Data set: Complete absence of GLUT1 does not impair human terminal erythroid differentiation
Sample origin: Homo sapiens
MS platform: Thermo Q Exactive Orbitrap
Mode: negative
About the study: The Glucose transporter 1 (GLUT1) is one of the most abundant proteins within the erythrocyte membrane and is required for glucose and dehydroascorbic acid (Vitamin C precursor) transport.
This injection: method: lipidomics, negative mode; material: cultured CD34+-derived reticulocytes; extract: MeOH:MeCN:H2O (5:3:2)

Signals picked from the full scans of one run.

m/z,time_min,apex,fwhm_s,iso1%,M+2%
164.071,0.80,3.1e4,7,-,-
331.153,0.80,3.0e4,4,-,-
192.077,0.80,2.4e4,34,-,-
270.252,0.80,1.2e4,6,-,-
159.055,0.80,1.2e4,5,-,-
218.129,0.80,1.2e4,3,-,-
219.007,0.81,1.7e4,25,-,-
215.128,0.81,1.3e4,7,-,-
231.175,0.82,7.7e4,5,18,-
158.892,0.82,5.1e4,43,-,-
212.845,0.82,1.3e4,7,-,-
240.871,0.82,1.2e4,9,-,-
876.144,0.82,1.0e4,3,-,-
127.086,0.82,9.7e4,54,-,-
145.051,0.82,2.0e4,29,-,-
146.024,0.82,1.6e4,15,-,-
241.109,0.82,1.3e4,11,-,-
201.015,0.82,1.2e4,14,-,-
279.160,0.83,2.2e4,11,-,-
177.066,0.83,1.7e4,23,-,-
245.150,0.83,1.3e4,6,-,-
1176.180,0.83,1.3e4,5,-,-
227.165,0.84,1.5e5,6,13,-
211.170,0.84,1.7e4,29,-,-
171.077,0.84,1.6e4,13,-,-
271.191,0.84,1.5e4,5,-,-
141.021,0.84,1.5e4,4,-,-
196.097,0.84,1.4e4,9,-,-
218.093,0.84,1.4e4,10,-,-
212.140,0.85,1.1e4,3,-,-
189.102,0.85,9.7e3,3,-,-
201.017,0.85,1.1e4,3,-,-
237.071,0.85,1.0e4,3,-,-
399.980,0.85,9.9e3,3,-,-
240.135,0.85,9.8e3,6,-,-
327.181,0.86,6.4e4,3,-,-
212.104,0.86,3.9e4,65,-,-
875.145,0.86,1.2e4,7,-,-
277.167,0.86,1.1e4,4,-,-
219.175,0.87,1.5e4,3,-,-
301.144,0.87,1.4e4,10,-,-
237.472,0.87,1.3e4,3,-,-
143.285,0.87,1.2e4,3,-,-
141.190,0.87,1.1e4,2,-,-
238.119,0.87,1.7e4,24,-,-
241.056,0.87,1.2e4,3,-,-
286.166,0.87,1.1e4,7,-,-
225.149,0.88,5.7e4,7,-,-
237.102,0.88,1.6e4,6,-,-
251.129,0.88,1.6e4,4,-,-
240.059,0.88,1.4e4,12,-,-
143.082,0.88,1.4e4,11,-,-
133.051,0.88,1.3e4,3,-,-
248.935,0.88,1.2e4,4,-,-
151.070,0.88,1.1e4,3,-,-
288.182,0.88,1.0e4,3,-,-
263.165,0.89,4.6e4,4,-,-
295.155,0.89,2.6e4,4,-,-
251.165,0.89,2.5e4,11,-,-
206.129,0.89,1.3e4,7,-,-
150.001,0.89,1.2e4,4,-,-
239.201,0.89,1.2e4,5,-,-
245.140,0.89,1.2e4,11,-,-
213.847,0.89,1.2e4,9,-,-
307.155,0.90,2.8e4,4,-,-
189.077,0.90,2.2e4,31,-,-
132.922,0.90,1.2e4,4,-,-
198.124,0.90,1.1e4,6,-,-
391.174,0.90,5.0e4,5,-,-
157.061,0.90,1.6e4,14,-,-
407.148,0.90,1.5e4,2,-,-
271.941,0.90,1.3e4,8,-,-
309.189,0.90,1.2e4,2,-,-
289.167,0.90,1.2e4,5,-,-
194.946,0.90,9.9e3,4,-,-
372.166,0.91,1.4e4,2,-,-
271.228,0.91,1.2e4,4,-,-
265.181,0.93,4.9e4,6,-,-
229.180,0.93,3.0e4,4,-,-
172.829,0.93,1.4e4,8,-,-
154.106,0.93,1.1e4,7,-,-
289.144,0.94,6.5e4,4,-,-
267.160,0.94,1.6e4,3,-,-
223.108,0.95,2.0e4,14,-,-
375.158,0.96,1.1e5,5,-,-
156.066,0.96,2.0e4,30,-,-
184.097,0.97,3.3e4,65,-,-
226.994,0.97,1.7e4,9,-,-
270.207,0.98,1.0e5,4,-,-
169.122,0.98,9.7e4,7,-,-
210.848,0.98,6.5e4,25,-,-
179.856,0.98,4.4e4,27,-,-
377.155,0.98,3.6e4,5,-,-
181.856,0.98,3.6e4,27,-,-
211.850,0.98,3.5e4,25,-,-
223.145,0.98,3.4e4,56,-,-
216.124,0.98,3.2e4,61,-,-
1027.162,0.98,3.2e4,35,-,-
165.102,0.98,3.1e4,63,-,-
242.220,0.98,2.9e4,64,-,-
159.938,0.98,2.1e4,58,-,-
204.026,0.98,2.1e4,25,-,-
178.858,0.99,1.7e5,26,-,-
293.699,0.99,1.3e5,4,-,-
473.156,0.99,5.2e4,4,-,-
236.483,0.99,4.4e4,2,-,-
224.165,0.99,4.2e4,2,-,-
214.851,0.99,4.1e4,28,-,-
377.208,0.99,4.0e4,3,-,-
174.992,0.99,3.6e4,57,-,-
167.107,0.99,3.3e4,11,-,-
315.158,0.99,3.2e4,4,-,-
221.497,0.99,3.0e4,2,-,-
468.056,0.99,2.4e4,2,-,-
402.177,0.99,2.4e4,4,-,-
237.472,0.99,2.0e4,4,-,-
185.554,1.00,2.1e5,4,-,-
197.154,1.00,2.0e5,4,-,-
177.859,1.00,1.6e5,29,-,-
241.144,1.00,1.5e5,4,-,-
292.651,1.00,1.3e5,2,-,-
135.894,1.00,1.2e5,19,-,-
473.239,1.00,7.6e4,4,-,-
218.094,1.00,7.5e4,3,-,-
609.341,1.00,7.4e4,3,-,-
410.113,1.00,7.0e4,3,-,-
409.116,1.00,6.9e4,3,-,-
412.074,1.00,6.1e4,4,-,-
219.175,1.00,6.0e4,4,-,-
205.122,1.00,6.0e4,4,-,-
206.850,1.00,5.8e4,26,-,-
208.848,1.00,5.3e4,27,-,-
248.140,1.00,5.0e4,52,-,-
184.858,1.00,4.0e4,25,-,-
184.051,1.00,3.9e4,3,-,-
278.981,1.00,3.7e4,8,-,-
172.097,1.00,3.6e4,65,-,-
150.888,1.00,3.5e4,17,-,-
277.093,1.00,2.8e4,3,-,-
409.095,1.00,2.7e4,4,-,-
275.151,1.00,2.6e4,13,-,-
469.055,1.00,2.5e4,3,-,-
185.092,1.00,2.3e4,53,-,-
270.146,1.00,2.3e4,31,-,-
378.153,1.00,1.6e5,4,20,-
174.860,1.00,1.5e5,27,-,-
457.182,1.00,1.3e5,4,26,-
176.858,1.00,1.2e5,27,-,-
182.861,1.00,1.1e5,26,-,-
367.108,1.00,9.6e4,4,-,-
177.091,1.00,8.3e4,3,-,-
297.171,1.00,6.7e4,4,-,-
451.165,1.00,5.5e4,4,-,-
137.891,1.00,5.1e4,8,-,-
239.095,1.00,4.8e4,10,-,-
132.899,1.00,4.8e4,12,-,-
361.164,1.00,4.6e4,4,-,-
211.145,1.00,4.4e4,63,-,-
196.854,1.00,4.1e4,22,-,-
435.187,1.00,4.0e4,3,-,-
413.134,1.00,3.8e4,4,-,-
471.055,1.00,3.8e4,4,-,-
369.105,1.00,3.6e4,3,-,-
166.993,1.00,3.2e4,64,-,-
394.128,1.00,3.1e4,7,-,-
194.853,1.00,2.7e4,19,-,-
154.868,1.00,2.6e4,8,-,-
1026.164,1.00,2.5e4,64,-,-
250.145,1.00,2.5e4,24,-,-
193.854,1.00,2.4e4,27,-,-
313.021,1.00,2.3e4,5,-,-
744.139,1.00,2.3e4,12,-,-
1176.179,1.00,2.0e4,5,-,-
291.160,1.01,1.9e5,4,21,53
179.859,1.01,8.8e4,27,-,-
209.849,1.01,7.3e4,27,-,-
151.050,1.01,5.2e4,51,-,-
200.173,1.01,5.1e4,65,-,-
531.274,1.01,4.1e4,4,-,-
245.093,1.01,3.3e4,10,-,-
154.097,1.01,2.8e4,56,-,-
262.156,1.01,2.6e4,48,-,-
209.093,1.01,2.3e4,46,-,-
156.865,1.01,2.2e4,5,-,-
144.056,1.01,2.1e4,47,-,-
173.081,1.01,1.8e4,28,-,-
137.071,1.02,1.3e5,65,-,-
140.071,1.02,9.8e4,71,-,-
195.113,1.02,5.8e4,66,-,-
179.082,1.02,5.4e4,52,-,-
207.113,1.02,4.8e4,66,-,-
297.243,1.02,4.4e4,46,-,-
193.097,1.02,3.9e4,56,-,-
144.065,1.02,3.7e4,63,-,-
255.135,1.02,3.2e4,63,-,-
228.124,1.02,3.2e4,4,-,-
186.157,1.02,3.0e4,62,-,-
325.166,1.02,3.0e4,5,-,-
212.129,1.02,2.5e4,62,-,-
186.113,1.02,2.4e4,28,-,-
